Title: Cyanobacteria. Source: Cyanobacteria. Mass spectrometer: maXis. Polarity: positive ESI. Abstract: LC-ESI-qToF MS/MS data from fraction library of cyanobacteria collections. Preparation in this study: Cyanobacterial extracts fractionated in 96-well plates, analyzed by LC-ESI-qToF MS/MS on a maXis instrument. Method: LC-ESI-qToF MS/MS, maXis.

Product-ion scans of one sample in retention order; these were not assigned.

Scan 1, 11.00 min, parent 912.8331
494.5646;100.0,495.5680;44.9,226.9483;16.3,496.5657;10.7,430.9138;10.5,910.5440;8.4,909.8038;6.2,910.6782;6.0,200.9504;5.8,549.4117;5.8

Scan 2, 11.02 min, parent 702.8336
226.9504;100.0,430.9162;48.2,362.9247;39.5,566.8912;26.1,158.9646;25.4,227.9532;21.2,498.8998;19.4,294.9378;12.3,567.8996;11.6,127.1483;9.6

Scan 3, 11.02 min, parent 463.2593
158.9643;100.0,226.9513;70.6,461.2635;29.9,461.1604;28.5,428.2375;28.0,189.0901;23.8,217.1022;23.8,346.7967;23.8,236.0533;23.4,452.2883;22.9

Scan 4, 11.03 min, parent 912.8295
494.5686;100.0,495.5703;38.2,496.5677;17.4,226.9521;16.0,480.5454;10.3,430.9203;9.9,158.9656;9.4,211.0394;8.1,265.9628;7.8,546.0073;6.8

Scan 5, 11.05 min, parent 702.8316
430.9135;100.0,226.9512;99.8,158.9630;35.9,498.9035;22.6,362.9307;18.8,265.9647;15.9,441.2962;15.4,271.0728;13.8,699.7484;13.6,566.8846;13.0

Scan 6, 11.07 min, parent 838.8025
226.9498;100.0,566.8906;52.8,634.8733;35.8,702.8647;25.3,430.9167;21.5,363.9327;18.0,158.9618;17.4,362.9274;17.4,770.8547;16.5,498.9107;14.8

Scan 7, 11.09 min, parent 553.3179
497.2812;100.0,551.3557;54.5,498.2823;41.2,499.2899;20.0,441.2189;13.5,508.5456;11.9,122.0941;6.9,550.6247;6.3,509.5505;5.7,481.2556;4.5

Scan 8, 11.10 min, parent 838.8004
226.9502;100.0,566.8884;41.7,702.8638;29.7,430.9159;19.3,294.9446;14.5,362.9290;14.5,498.9041;13.4,771.4819;12.4,771.8544;11.8,634.8859;11.6

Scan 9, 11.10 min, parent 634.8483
362.9280;100.0,226.9531;70.9,430.9150;61.0,158.9640;47.2,108.0801;23.1,498.8975;18.7,569.3184;18.5,632.4695;12.8,310.3072;12.6,431.9159;12.6

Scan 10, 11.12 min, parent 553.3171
497.2816;100.0,551.3593;43.0,498.2852;40.9,441.2217;14.8,508.5458;8.0,499.2878;5.8,551.6385;5.6,509.5568;4.0,515.3121;3.8,442.2245;3.5

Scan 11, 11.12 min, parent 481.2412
441.3006;100.0,226.9636;27.3,206.9889;22.7,365.2357;21.2,250.1257;20.9,244.9246;19.8,141.1295;19.4,245.0118;18.7,254.2822;18.7,218.9281;18.3

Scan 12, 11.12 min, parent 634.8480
362.9263;100.0,226.9509;62.5,430.9178;59.0,158.9661;48.2,401.9408;14.9,569.3208;13.1,498.8982;12.6,431.9160;11.2,431.0157;10.5,465.2127;10.3

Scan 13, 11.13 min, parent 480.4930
441.2971;100.0,228.2370;30.5,383.3203;29.4,442.3026;29.0,256.2658;23.1,309.2413;22.3,478.7956;20.4,214.2182;19.0,314.9621;18.2,446.7765;18.2

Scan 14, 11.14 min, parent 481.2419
441.2972;100.0,228.2313;41.9,474.2947;38.4,479.2750;34.3,181.0049;28.8,383.3454;27.3,216.9259;26.3,441.3970;25.8,303.9945;24.3,226.9538;23.7

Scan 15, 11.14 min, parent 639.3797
570.3081;100.0,569.3121;79.8,375.2056;78.7,487.2821;60.7,283.2718;57.3,460.9356;57.3,228.9511;56.2,606.3740;56.2,199.0953;55.1,525.8171;53.9

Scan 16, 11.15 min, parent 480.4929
441.2987;100.0,442.3024;41.1,256.2645;27.3,478.2982;22.0,226.2582;20.9,316.2226;20.9,350.9449;20.9,477.7644;19.5,477.2381;19.1,258.2698;18.8

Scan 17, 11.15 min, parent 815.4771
226.9519;100.0,362.9305;63.0,455.3124;60.2,158.9671;49.7,494.5623;42.0,294.9568;36.4,256.9609;35.7,811.8932;35.0,457.8513;34.3,265.9646;33.6

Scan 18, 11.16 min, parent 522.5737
480.5140;100.0,455.3069;58.0,520.5779;52.5,388.8520;42.7,485.7887;27.7,184.8888;24.8,270.3109;24.2,519.5633;20.4,320.8631;19.4,464.5122;19.4

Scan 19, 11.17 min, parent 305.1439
303.1024;100.0,303.1427;81.6,171.9469;59.8,253.0440;58.7,264.2009;48.9,247.0236;45.7,237.9676;43.5,231.0793;42.4,95.0839;39.1,266.0583;39.1

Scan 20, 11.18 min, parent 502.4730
437.2349;100.0,500.5201;76.1,265.9586;67.0,388.8433;52.1,459.2131;44.7,226.9498;43.6,175.0166;41.0,227.9525;30.3,252.8826;30.3,233.0379;29.3

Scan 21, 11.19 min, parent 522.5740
520.5903;100.0,480.5108;81.2,184.8889;58.2,481.5209;55.0,320.8623;45.6,455.3142;42.5,485.7887;35.0,177.1147;33.7,464.5358;33.7,270.3314;33.1

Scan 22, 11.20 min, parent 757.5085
755.4476;100.0,226.9487;82.9,755.5068;39.0,486.9343;34.2,430.9124;33.1,214.9660;30.5,261.0918;30.5,754.9233;29.9,129.9914;28.9,754.0705;28.9

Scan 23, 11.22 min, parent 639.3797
569.3099;100.0,595.8614;63.6,637.5668;61.7,637.3794;59.8,163.0301;58.0,158.9677;55.2,413.2615;51.4,122.0948;48.6,129.9854;47.7,432.9274;47.7

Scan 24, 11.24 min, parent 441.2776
438.5036;100.0,439.5027;67.5,438.2332;15.4,439.2364;14.1,170.0936;11.0,217.0809;9.8,242.2854;9.3,304.9772;9.3,226.9565;9.1,316.1830;9.1

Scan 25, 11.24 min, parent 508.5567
470.3275;100.0,437.2370;68.7,256.2721;66.7,441.2935;50.7,268.3029;38.0,506.5529;35.3,255.1538;34.7,304.9872;34.7,469.3209;34.0,200.1044;32.0

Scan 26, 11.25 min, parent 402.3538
150.0915;100.0,399.3047;43.5,265.9563;41.9,339.1252;26.9,158.9668;25.4,267.9673;24.9,327.2026;23.8,332.8103;23.3,400.2193;23.3,400.2965;23.3

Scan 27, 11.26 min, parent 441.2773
438.5012;100.0,439.5051;84.4,438.2312;27.2,315.1577;24.2,439.2379;14.8,371.1871;14.1,438.4574;11.8,228.2321;11.6,371.1602;11.6,327.9232;11.4

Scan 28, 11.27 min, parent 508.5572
505.5206;100.0,441.3000;79.0,265.9651;64.7,256.2629;58.8,506.3060;58.8,469.3360;56.3,506.5571;52.9,259.1594;52.1,419.1904;47.1,437.2273;46.2

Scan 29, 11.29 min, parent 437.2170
320.8577;100.0,301.1736;76.9,214.2584;75.6,434.2864;60.2,377.0826;55.1,422.3766;55.1,115.0745;53.8,406.2173;53.8,321.8760;52.5,421.6815;52.5

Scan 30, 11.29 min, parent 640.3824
569.3318;100.0,638.4581;84.7,436.9394;70.4,401.9399;57.1,554.8801;56.2,78.9101;55.2,155.0670;52.4,368.3221;51.4,268.9729;48.6,638.2338;48.6

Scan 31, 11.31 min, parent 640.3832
226.9513;100.0,437.1796;94.6,637.3843;85.3,561.0799;72.0,122.0971;70.7,242.9276;66.7,391.3678;66.7,553.3068;66.7,265.9484;61.3,331.1900;61.3

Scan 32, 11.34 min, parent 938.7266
226.9523;100.0,494.5714;33.4,362.9229;29.3,523.6005;20.1,158.9640;14.3,469.9262;12.9,295.3044;12.7,495.5591;12.5,522.6004;12.5,702.8715;12.5

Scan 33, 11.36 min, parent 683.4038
430.9066;100.0,613.3414;79.3,411.1086;62.2,187.0716;61.0,681.2886;59.8,225.0382;58.6,343.1325;57.3,531.0280;57.3,522.8362;56.1,428.2489;54.9

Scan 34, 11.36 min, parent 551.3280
481.2621;100.0,199.0940;57.6,245.1081;49.6,482.2637;46.8,464.5128;45.3,304.9806;43.9,173.0895;42.4,254.2808;40.3,549.3495;39.6,171.0661;38.1

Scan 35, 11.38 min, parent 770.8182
226.9510;100.0,498.9019;51.4,634.8782;40.4,702.8699;33.3,566.8911;30.1,430.9176;24.7,362.9284;22.0,265.9677;21.3,635.8773;17.1,499.9055;15.5

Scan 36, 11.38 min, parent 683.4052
158.9678;100.0,265.9609;89.2,613.3273;87.9,242.9241;85.5,226.9482;79.5,430.9134;72.3,123.0762;68.7,467.3152;68.7,207.0332;61.4,378.9113;59.0

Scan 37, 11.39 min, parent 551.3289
481.2639;100.0,549.3255;56.9,425.2184;56.0,548.3334;51.7,420.9035;48.3,352.3700;41.4,158.9719;40.5,298.3398;40.5,130.1616;39.7,534.5657;39.7

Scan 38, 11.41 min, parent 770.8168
226.9525;100.0,430.9080;76.9,362.9237;56.7,498.9015;49.4,158.9630;35.3,265.9642;32.6,566.8862;28.0,634.8798;24.1,469.9301;16.8,294.9379;14.8

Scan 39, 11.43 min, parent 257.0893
186.1117;100.0,225.0619;84.6,255.1888;84.6,211.1168;82.7,202.1282;78.9,254.8106;77.0,173.1103;73.1,187.0646;73.1,255.1220;69.3,189.0818;48.1

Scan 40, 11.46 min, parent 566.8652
362.9278;100.0,226.9515;95.6,430.9108;65.0,158.9633;63.9,523.5643;36.4,529.8228;28.4,522.5612;25.6,565.3296;24.5,564.5970;22.9,563.3619;22.3

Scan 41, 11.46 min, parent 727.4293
685.4374;100.0,687.4452;72.2,388.8431;58.0,321.8658;47.9,592.8050;47.9,686.4401;47.9,252.8726;47.0,725.4688;45.4,351.1910;44.5,148.9980;42.9

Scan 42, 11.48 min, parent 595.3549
554.4525;100.0,553.4562;98.5,525.2866;97.7,526.2960;64.9,226.9483;56.7,593.3661;50.0,430.9019;49.2,492.5544;49.2,494.5606;47.7,362.9308;44.0

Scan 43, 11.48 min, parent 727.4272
685.4282;100.0,226.9586;50.0,725.4431;44.5,158.9637;42.4,184.8881;37.5,724.8045;37.5,311.3012;35.4,657.3626;35.4,315.1089;33.3,362.9193;33.3

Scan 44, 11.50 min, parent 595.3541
553.4493;100.0,555.4453;67.6,525.2847;66.2,554.4512;49.3,243.1191;47.8,158.9657;38.2,226.9459;38.2,493.5475;36.2,362.9254;33.3,556.4471;33.3

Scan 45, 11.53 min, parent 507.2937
437.2347;100.0,477.3101;47.3,469.3250;41.7,354.1835;41.1,256.2639;37.4,232.1328;35.6,478.6938;33.8,165.0106;32.5,461.3354;31.9,504.5098;31.9

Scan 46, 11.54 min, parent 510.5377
508.5825;100.0,508.3251;32.6,507.3173;28.9,508.5392;22.9,507.8046;18.5,209.0392;16.8,508.8004;15.0,470.3349;11.6,255.7099;10.6,443.2980;9.8

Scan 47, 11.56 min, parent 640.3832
570.3184;100.0,569.3155;98.1,122.1112;56.5,553.2903;56.5,638.6802;56.5,637.4434;53.5,177.1139;52.5,226.9461;52.5,254.2840;50.5,447.9738;47.5

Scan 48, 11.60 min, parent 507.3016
437.2356;100.0,438.2415;48.7,421.2105;47.9,304.9703;33.5,505.4980;33.1,459.2068;30.9,504.5029;29.6,466.4927;28.3,442.3018;27.0,240.2661;26.5

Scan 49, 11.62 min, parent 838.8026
226.9499;100.0,566.8853;33.6,158.9642;29.9,702.8680;23.2,771.4770;16.8,567.8912;16.7,362.9272;15.3,227.9576;14.1,605.8947;12.7,430.9115;12.1

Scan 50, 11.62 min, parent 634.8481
226.9489;100.0,430.9097;57.6,158.9621;42.5,362.9234;40.1,498.8970;17.1,569.3066;12.6,252.8738;10.8,570.3080;10.5,129.9893;9.7,566.8802;9.6

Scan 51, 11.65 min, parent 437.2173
435.2202;100.0,184.8878;59.9,434.2365;43.1,435.3404;42.4,344.8147;36.5,282.2733;35.8,185.8942;34.3,78.9290;32.8,435.2779;32.8,135.0013;32.1

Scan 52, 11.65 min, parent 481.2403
441.2980;100.0,442.3037;35.7,479.2596;34.1,479.5392;32.5,478.7369;29.8,311.1839;28.2,158.9652;27.7,226.2483;25.0,479.5043;24.5,149.0314;23.9

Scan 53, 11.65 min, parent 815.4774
226.9510;100.0,150.1268;77.9,813.4470;59.3,265.9614;58.4,455.3145;57.5,228.9568;55.8,430.9129;54.9,379.9262;50.4,204.1106;49.6,177.1105;46.0

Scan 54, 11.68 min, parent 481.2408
441.2977;100.0,479.2458;66.4,442.2972;57.4,411.1127;52.5,276.1451;39.4,478.3125;38.5,229.0660;34.4,173.0791;33.6,258.2826;33.6,311.2096;33.6

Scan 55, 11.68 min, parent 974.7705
226.9502;100.0,362.9285;23.1,430.9138;20.5,702.8630;19.6,498.8929;16.9,227.9534;13.9,294.9456;12.3,770.8581;11.1,838.8408;11.1,315.1062;10.5

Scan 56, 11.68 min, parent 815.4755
226.9507;100.0,150.1263;89.8,362.9320;36.2,152.1372;27.7,448.8882;27.7,265.9649;27.2,156.1167;25.9,121.0993;24.1,158.9649;23.2,404.9313;22.3

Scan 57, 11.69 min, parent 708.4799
495.2659;100.0,663.4534;58.6,551.3278;46.9,664.4565;38.9,496.2668;35.3,439.2032;30.1,607.3872;23.9,552.3287;17.6,440.2089;13.8,665.4546;10.0

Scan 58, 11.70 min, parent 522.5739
520.5777;100.0,270.3145;94.2,388.8447;70.1,494.5334;44.2,320.8606;39.6,184.8899;36.4,242.2857;34.4,229.2376;33.8,141.1617;33.1,270.2737;31.8

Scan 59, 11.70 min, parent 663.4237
495.2633;100.0,607.3875;58.1,439.2036;53.4,383.1388;47.8,440.2077;36.1,496.2670;34.9,226.9511;34.2,551.3268;33.3,608.3937;24.1,158.9645;20.9

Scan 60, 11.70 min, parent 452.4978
216.9258;100.0,307.1743;56.4,255.2876;55.3,315.2003;55.3,247.1052;54.3,242.2876;52.1,385.2314;50.0,413.2603;44.7,433.3756;44.7,448.1631;44.7
